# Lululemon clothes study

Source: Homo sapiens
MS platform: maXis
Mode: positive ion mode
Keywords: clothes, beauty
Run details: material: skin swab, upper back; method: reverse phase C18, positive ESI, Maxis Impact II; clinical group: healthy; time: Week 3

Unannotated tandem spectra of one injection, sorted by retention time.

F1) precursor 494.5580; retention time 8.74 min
133.962 9%,
271.119 15%,
271.316 16%,
303.821 21%,
314.254 13%,
323.955 15%,
330.283 16%,
341.359 17%,
397.346 14%,
405.181 9%,
458.325 12%,
467.262 16%,
468.283 12%,
491.265 28%,
492.302 16%,
492.510 17%,
492.548 14%,
494.563 100%

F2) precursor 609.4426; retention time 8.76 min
101.095 24%,
115.112 24%,
115.146 16%,
117.088 23%,
156.151 16%,
231.196 20%,
254.292 16%,
255.249 15%,
284.260 17%,
332.204 17%,
429.297 18%,
561.361 18%,
593.429 23%,
600.928 21%,
606.519 30%,
607.527 100%,
607.692 20%,
607.839 22%

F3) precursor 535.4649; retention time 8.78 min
87.042 18%,
99.079 33%,
115.074 40%,
117.093 21%,
137.106 27%,
157.126 40%,
166.125 22%,
173.115 25%,
233.176 19%,
281.291 19%,
282.278 86%,
283.282 39%,
291.213 31%,
329.232 19%,
371.246 19%,
389.263 18%,
533.450 25%,
535.472 100%

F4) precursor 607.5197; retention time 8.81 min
115.076 20%,
115.110 32%,
157.118 16%,
214.156 20%,
233.177 51%,
266.285 21%,
283.269 19%,
332.179 19%,
477.094 20%,
529.405 36%,
554.362 21%,
603.587 17%,
604.581 18%,
605.508 100%,
605.552 45%,
605.652 19%,
605.742 22%,
607.524 73%

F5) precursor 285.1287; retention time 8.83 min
113.059 29%,
139.111 23%,
222.156 28%,
233.904 17%,
241.144 29%,
241.231 18%,
243.883 11%,
251.915 41%,
256.883 25%,
261.842 18%,
279.912 25%,
281.898 31%,
285.128 100%

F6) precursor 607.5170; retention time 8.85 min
115.075 23%,
117.092 46%,
159.139 24%,
223.092 22%,
224.164 26%,
267.154 24%,
273.901 31%,
283.264 49%,
363.178 21%,
503.376 32%,
505.263 22%,
526.362 26%,
529.410 23%,
560.441 25%,
565.564 26%,
585.736 26%,
605.061 28%,
605.516 100%

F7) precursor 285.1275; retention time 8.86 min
113.059 19%,
133.087 11%,
145.100 12%,
215.929 15%,
233.889 8%,
237.875 19%,
239.891 8%,
240.234 9%,
242.281 13%,
242.870 12%,
243.122 11%,
261.891 7%,
262.900 11%,
263.889 10%,
266.185 7%,
269.127 6%,
279.906 9%,
285.129 100%

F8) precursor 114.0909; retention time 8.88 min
96.082 33%,
114.091 100%

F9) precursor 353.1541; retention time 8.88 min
110.070 23%,
186.064 19%,
307.139 20%,
320.815 20%,
335.282 15%,
336.172 25%,
350.045 11%,
351.175 13%,
351.218 43%,
353.157 100%

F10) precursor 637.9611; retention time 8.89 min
101.094 18%,
115.075 21%,
115.112 74%,
117.089 39%,
173.152 100%,
174.160 20%,
175.133 23%,
191.166 27%,
231.195 65%,
233.173 47%,
365.290 18%,
619.407 19%,
620.599 25%,
629.434 19%,
635.472 21%,
635.595 17%,
635.997 18%,
637.969 27%

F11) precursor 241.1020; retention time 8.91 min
119.908 8%,
130.119 32%,
149.092 54%,
165.022 36%,
241.106 100%

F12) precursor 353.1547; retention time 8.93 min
95.113 5%,
126.031 23%,
151.098 18%,
178.064 16%,
188.240 5%,
331.293 14%,
333.206 18%,
336.281 22%,
351.200 20%,
353.156 100%

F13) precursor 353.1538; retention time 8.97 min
107.082 14%,
123.025 18%,
190.905 11%,
267.124 13%,
311.147 19%,
333.319 11%,
335.285 17%,
336.307 9%,
337.213 13%,
351.149 13%,
351.211 17%,
351.365 11%,
353.154 100%

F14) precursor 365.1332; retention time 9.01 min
99.119 13%,
123.089 21%,
133.090 17%,
165.092 13%,
233.080 13%,
251.132 29%,
255.090 17%,
322.304 23%,
363.205 22%,
365.134 100%

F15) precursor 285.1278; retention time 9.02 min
98.960 27%,
113.059 23%,
121.097 8%,
233.903 21%,
250.133 21%,
263.886 25%,
279.905 18%,
285.130 100%

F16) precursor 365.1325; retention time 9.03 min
80.949 33%,
99.041 28%,
157.125 22%,
212.933 19%,
243.096 24%,
267.156 21%,
293.118 20%,
293.967 27%,
309.130 14%,
326.324 29%,
352.863 9%,
363.169 20%,
365.135 100%

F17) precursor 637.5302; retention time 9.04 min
111.111 6%,
117.089 11%,
204.133 6%,
219.129 6%,
256.242 7%,
258.228 6%,
283.258 9%,
284.301 6%,
285.241 7%,
298.285 6%,
338.109 7%,
351.234 7%,
371.746 9%,
378.256 6%,
434.361 6%,
562.360 6%,
624.433 6%,
637.536 100%

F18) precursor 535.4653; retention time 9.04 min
112.116 17%,
173.135 13%,
174.074 16%,
181.024 15%,
225.101 20%,
256.232 15%,
257.237 13%,
265.103 14%,
281.298 13%,
282.278 29%,
299.304 12%,
307.096 18%,
319.233 14%,
323.209 15%,
421.226 16%,
476.936 16%,
532.169 16%,
535.467 100%

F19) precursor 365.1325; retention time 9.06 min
141.164 13%,
163.114 24%,
243.102 17%,
279.888 14%,
363.172 10%,
363.206 16%,
363.255 11%,
365.135 100%

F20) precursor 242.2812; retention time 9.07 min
161.091 24%,
207.935 21%,
230.223 8%,
242.280 100%

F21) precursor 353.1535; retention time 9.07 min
310.322 28%,
350.983 11%,
351.177 18%,
351.210 22%,
351.267 21%,
353.156 100%

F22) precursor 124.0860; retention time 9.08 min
89.116 8%,
124.087 100%

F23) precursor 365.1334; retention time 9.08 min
97.104 13%,
133.087 17%,
169.123 14%,
198.081 9%,
251.116 15%,
343.237 10%,
347.070 7%,
349.262 16%,
363.282 14%,
365.135 100%

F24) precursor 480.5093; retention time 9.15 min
109.941 2%,
157.118 2%,
201.200 2%,
209.187 3%,
225.192 2%,
228.172 3%,
232.199 3%,
233.175 2%,
235.168 3%,
256.261 6%,
285.299 2%,
340.363 2%,
341.282 2%,
424.808 2%,
445.302 3%,
463.388 2%,
465.337 6%,
480.516 100%

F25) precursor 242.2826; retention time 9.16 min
241.106 81%,
241.140 23%,
242.105 16%,
242.198 9%,
242.286 100%

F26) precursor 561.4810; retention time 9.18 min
101.097 23%,
117.086 20%,
197.077 20%,
233.156 19%,
251.729 12%,
282.273 10%,
303.225 19%,
443.231 15%,
519.493 9%,
531.559 22%,
541.509 22%,
558.504 9%,
559.373 35%,
559.510 22%,
561.483 100%

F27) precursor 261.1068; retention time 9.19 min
113.059 14%,
167.068 13%,
191.115 21%,
198.152 21%,
200.204 10%,
218.131 13%,
243.165 17%,
261.110 100%

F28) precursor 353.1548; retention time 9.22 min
173.149 19%,
191.998 19%,
234.097 20%,
293.154 18%,
295.138 19%,
333.212 19%,
335.276 15%,
348.157 9%,
351.185 21%,
351.219 38%,
353.159 100%

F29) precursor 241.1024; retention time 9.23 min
93.070 18%,
169.191 17%,
241.104 100%

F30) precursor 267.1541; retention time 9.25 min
121.091 6%,
167.153 7%,
191.140 10%,
209.106 6%,
245.874 5%,
249.139 8%,
267.157 100%

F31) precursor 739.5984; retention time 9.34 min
87.042 7%,
117.089 10%,
175.132 9%,
186.121 8%,
233.173 8%,
283.257 15%,
284.266 8%,
285.272 7%,
467.310 11%,
503.371 6%,
505.331 7%,
542.441 7%,
563.368 6%,
657.512 7%,
659.464 7%,
679.455 8%,
736.644 7%,
739.602 100%

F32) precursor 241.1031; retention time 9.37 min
90.978 16%,
225.051 24%,
241.103 100%

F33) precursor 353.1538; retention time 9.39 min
175.130 17%,
339.192 20%,
351.203 24%,
353.156 100%

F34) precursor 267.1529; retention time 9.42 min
210.095 17%,
249.108 15%,
249.146 18%,
250.149 19%,
265.133 9%,
267.156 100%

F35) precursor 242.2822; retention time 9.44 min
201.104 14%,
209.161 27%,
242.280 100%

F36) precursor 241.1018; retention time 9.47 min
131.078 12%,
160.024 18%,
176.114 17%,
199.205 24%,
218.744 28%,
222.973 23%,
241.105 100%

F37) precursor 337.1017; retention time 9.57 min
133.087 6%,
151.096 4%,
153.021 4%,
155.139 4%,
286.093 7%,
319.276 4%,
335.177 7%,
335.205 4%,
337.104 100%

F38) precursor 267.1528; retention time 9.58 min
139.113 21%,
155.053 22%,
165.166 12%,
173.043 5%,
176.971 5%,
185.814 24%,
210.814 5%,
231.135 26%,
244.007 15%,
249.878 27%,
267.152 100%

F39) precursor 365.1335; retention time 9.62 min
84.115 3%,
101.057 11%,
133.085 15%,
149.024 11%,
223.083 6%,
225.110 8%,
243.097 11%,
309.131 12%,
313.199 11%,
363.226 17%,
365.135 100%

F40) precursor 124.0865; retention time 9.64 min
83.064 13%,
124.086 100%

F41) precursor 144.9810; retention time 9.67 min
121.965 37%,
144.980 100%

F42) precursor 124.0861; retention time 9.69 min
107.061 13%,
124.087 100%

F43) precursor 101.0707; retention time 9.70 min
101.072 100%,
101.111 26%

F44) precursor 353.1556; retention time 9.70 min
101.069 16%,
165.079 16%,
173.148 17%,
175.135 25%,
181.075 14%,
181.155 21%,
232.192 23%,
242.193 13%,
252.219 12%,
298.031 11%,
309.243 16%,
309.341 8%,
331.960 20%,
333.198 16%,
340.057 12%,
351.209 38%,
351.243 17%,
353.156 100%

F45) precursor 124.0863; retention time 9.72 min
123.071 18%,
123.091 11%,
123.963 11%,
124.035 18%,
124.086 100%

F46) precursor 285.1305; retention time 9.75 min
80.949 22%,
139.078 10%,
203.136 20%,
240.228 17%,
241.128 9%,
251.129 15%,
251.909 10%,
261.896 28%,
267.130 18%,
268.111 14%,
268.300 11%,
279.902 28%,
285.130 100%

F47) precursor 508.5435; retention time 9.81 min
157.120 9%,
175.032 8%,
221.002 11%,
265.142 7%,
267.169 11%,
272.985 17%,
284.303 14%,
284.804 8%,
285.295 10%,
308.161 8%,
311.301 11%,
318.877 8%,
355.273 10%,
506.484 6%,
506.740 10%,
508.542 100%

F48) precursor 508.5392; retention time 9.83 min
82.991 11%,
117.092 9%,
121.101 10%,
142.937 12%,
254.221 8%,
256.223 7%,
256.260 9%,
267.156 8%,
280.261 10%,
282.874 9%,
284.288 9%,
309.200 9%,
327.191 9%,
331.155 7%,
339.245 8%,
459.250 6%,
469.381 8%,
508.544 100%

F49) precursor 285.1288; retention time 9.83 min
113.025 21%,
199.094 22%,
240.232 24%,
241.184 14%,
252.057 10%,
261.860 23%,
285.128 100%

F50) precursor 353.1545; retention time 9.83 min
163.132 22%,
173.122 18%,
181.056 17%,
209.077 26%,
219.082 24%,
226.957 15%,
297.089 15%,
310.989 25%,
333.176 23%,
339.062 20%,
351.212 45%,
353.156 100%

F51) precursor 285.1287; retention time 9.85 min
113.061 31%,
139.148 16%,
215.887 14%,
218.914 20%,
233.897 19%,
240.223 21%,
240.254 15%,
245.876 16%,
251.201 14%,
285.125 100%

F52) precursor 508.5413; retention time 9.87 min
142.937 14%,
256.264 5%,
267.149 6%,
268.286 5%,
313.836 6%,
318.315 5%,
341.203 7%,
341.991 6%,
371.105 5%,
371.216 5%,
379.787 6%,
489.812 5%,
493.411 6%,
506.237 6%,
506.318 5%,
506.493 5%,
506.562 5%,
508.541 100%

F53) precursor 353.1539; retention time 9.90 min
140.899 20%,
204.048 14%,
210.892 13%,
227.074 20%,
231.207 16%,
239.119 10%,
285.035 5%,
287.033 9%,
288.851 20%,
297.076 16%,
305.252 24%,
351.212 36%,
353.154 100%

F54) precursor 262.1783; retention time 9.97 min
161.097 16%,
162.101 18%,
179.103 22%,
189.085 23%,
205.116 10%,
206.115 21%,
217.164 22%,
219.129 16%,
220.171 14%,
245.152 14%,
262.180 100%

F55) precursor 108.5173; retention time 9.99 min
74.937 40%,
87.003 68%,
88.007 58%,
89.002 74%,
89.020 46%,
89.953 42%,
94.942 48%,
96.011 58%,
97.012 77%,
98.012 100%,
98.962 31%,
100.015 98%,
101.011 38%,
104.951 34%,
106.015 62%

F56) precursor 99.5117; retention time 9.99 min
79.016 100%,
83.996 70%,
87.995 80%,
88.005 98%,
92.945 70%,
97.011 77%,
97.950 52%

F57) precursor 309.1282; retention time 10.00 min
138.140 7%,
140.916 7%,
210.953 8%,
216.892 5%,
220.893 7%,
226.909 8%,
236.883 6%,
258.859 6%,
260.885 7%,
262.887 6%,
264.873 7%,
270.880 5%,
286.898 6%,
286.922 13%,
290.872 7%,
293.173 6%,
294.887 7%,
309.130 100%
